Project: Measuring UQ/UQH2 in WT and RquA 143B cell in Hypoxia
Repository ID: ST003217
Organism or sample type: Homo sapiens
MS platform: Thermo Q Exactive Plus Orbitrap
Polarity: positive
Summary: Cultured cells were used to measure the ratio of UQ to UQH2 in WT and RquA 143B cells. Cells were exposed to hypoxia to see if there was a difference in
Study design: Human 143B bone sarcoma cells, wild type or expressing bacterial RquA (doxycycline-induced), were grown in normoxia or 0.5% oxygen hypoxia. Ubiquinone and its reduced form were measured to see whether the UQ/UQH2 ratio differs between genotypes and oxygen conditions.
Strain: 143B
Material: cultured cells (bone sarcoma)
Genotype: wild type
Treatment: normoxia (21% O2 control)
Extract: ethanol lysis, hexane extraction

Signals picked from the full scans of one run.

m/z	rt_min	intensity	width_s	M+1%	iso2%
900.651	4.49	8.5e4	1	-	-
693.663	4.49	7.1e4	2	-	-
759.718	4.49	5.7e4	1	-	-
625.628	4.49	2.5e5	1	33	-
616.586	4.49	1.4e5	2	-	-
879.718	4.49	1.3e5	3	-	-
682.479	4.49	1.2e5	1	-	-
607.569	4.49	1.1e5	3	-	-
676.500	4.49	9.4e4	2	-	-
774.654	4.49	2.7e5	2	46	-
669.544	4.49	2.1e5	4	-	-
826.704	4.49	1.7e5	1	-	-
675.528	4.49	9.3e4	1	-	-
662.635	4.49	8.7e4	1	-	-
789.895	4.49	6.6e4	3	-	-
671.554	4.49	9.2e4	2	-	-
674.623	4.50	6.6e4	1	-	-
959.752	4.50	5.8e4	1	-	-
683.523	4.50	6.6e4	1	-	-
717.559	4.50	2.4e5	5	-	-
869.666	4.50	2.3e5	4	-	-
736.620	4.50	2.2e5	1	-	-
868.666	4.50	2.0e5	2	-	-
678.496	4.50	2.0e5	2	-	-
712.538	4.50	1.6e5	1	-	-
819.671	4.50	1.5e5	0	-	-
861.689	4.50	1.4e5	2	-	-
645.628	4.50	1.3e5	1	-	-
721.564	4.50	1.3e5	2	-	-
652.562	4.50	9.6e4	1	-	-
710.587	4.50	9.3e4	1	-	-
618.504	4.50	9.1e4	2	-	-
893.694	4.50	8.2e4	1	-	-
637.488	4.50	6.8e4	1	-	-
937.647	4.50	6.4e4	2	-	-
866.659	4.50	6.3e4	1	-	-
933.665	4.50	5.2e4	1	-	-
983.700	4.51	2.6e5	2	59	-
731.526	4.51	2.5e5	2	-	-
653.546	4.51	2.4e5	2	-	-
